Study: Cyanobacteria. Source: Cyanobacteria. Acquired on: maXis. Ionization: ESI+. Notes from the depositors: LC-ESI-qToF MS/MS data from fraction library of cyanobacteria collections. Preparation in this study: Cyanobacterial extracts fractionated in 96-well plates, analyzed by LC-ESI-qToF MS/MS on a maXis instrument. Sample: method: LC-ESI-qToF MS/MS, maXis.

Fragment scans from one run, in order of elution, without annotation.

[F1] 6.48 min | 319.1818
317.210:100 302.221:29 301.215:46 283.207:23 265.192:15 219.099:71 205.123:26 203.141:18 199.113:15 193.085:17 189.088:15 187.111:18 185.132:24 169.102:21 161.096:26 141.130:21 131.089:17 117.071:15

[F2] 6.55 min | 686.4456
684.429:7 643.099:8 562.307:7 543.790:8 372.160:8 364.251:8 363.217:13 362.231:9 361.270:9 359.224:8 348.245:13 347.237:21 347.109:7 346.235:100 345.938:8 336.212:11 332.043:9 212.206:8

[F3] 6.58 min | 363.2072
361.249:100 361.197:24 360.255:81 333.147:27 319.673:21 313.719:22 300.893:25 296.125:22 267.034:39 266.102:26 258.200:26 247.134:22 217.892:27 188.078:22 164.064:22 158.965:36 136.077:22 107.085:24

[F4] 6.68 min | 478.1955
475.320:41 461.195:24 460.191:100 396.985:25 380.226:27 376.218:33 363.287:23 360.242:32 357.235:25 336.256:35 318.107:45 298.108:26 287.162:41 257.149:22 234.095:43 205.995:29 202.122:59 148.071:24

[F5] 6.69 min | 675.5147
605.364:4 376.213:4 370.197:3 362.253:12 361.254:44 360.250:100 343.148:4 341.319:3 341.207:4 339.267:16 338.269:42 335.126:12 251.136:4 212.200:6 169.044:3 158.118:19 140.107:10 107.087:3

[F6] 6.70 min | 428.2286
426.228:15 425.225:17 394.249:9 387.121:9 385.173:8 368.258:9 367.252:8 366.240:16 361.252:37 360.250:100 333.201:11 311.070:8 273.121:8 213.184:10 187.145:9 177.160:9 177.013:8 151.075:9

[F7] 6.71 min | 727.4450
727.456:100 699.302:8 588.249:8 515.331:7 472.258:8 434.228:7 393.317:7 393.281:9 392.276:50 390.262:11 360.250:43 335.206:7 311.105:8 299.205:8 245.189:7 225.048:7 129.087:8 124.085:7

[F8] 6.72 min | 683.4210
683.427:82 415.222:7 399.078:7 394.230:7 373.090:7 372.171:9 371.159:22 368.261:8 361.257:21 360.250:100 344.155:7 343.174:16 343.159:12 291.135:7 271.128:8 225.149:7 212.207:8 159.080:7

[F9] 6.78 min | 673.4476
670.456:4 392.269:5 363.213:15 362.262:6 361.252:21 360.251:100 359.272:6 359.216:77 341.202:5 338.240:6 337.234:20 319.217:4 258.116:6 257.113:18 245.109:9 235.131:10 191.068:13 145.021:4

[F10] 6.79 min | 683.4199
667.368:13 496.005:13 388.131:13 374.230:100 371.156:17 360.255:14 356.278:17 349.188:12 346.230:17 345.205:12 337.233:18 329.184:11 279.220:12 257.110:14 240.107:15 198.102:13 135.115:12 128.107:11

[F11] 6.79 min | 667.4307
392.275:16 372.217:15 371.205:19 360.242:27 355.187:15 354.205:15 353.197:100 351.194:12 337.199:25 335.188:41 275.116:47 267.086:16 258.103:24 257.107:49 240.098:16 239.096:64 234.179:15 225.078:13

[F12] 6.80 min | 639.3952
639.404:100 536.222:5 425.057:6 374.234:11 363.207:8 362.249:7 361.243:8 360.248:19 359.218:8 337.230:13 336.179:5 331.176:5 323.256:5 319.243:5 239.102:6 235.137:5 149.058:6 134.046:5
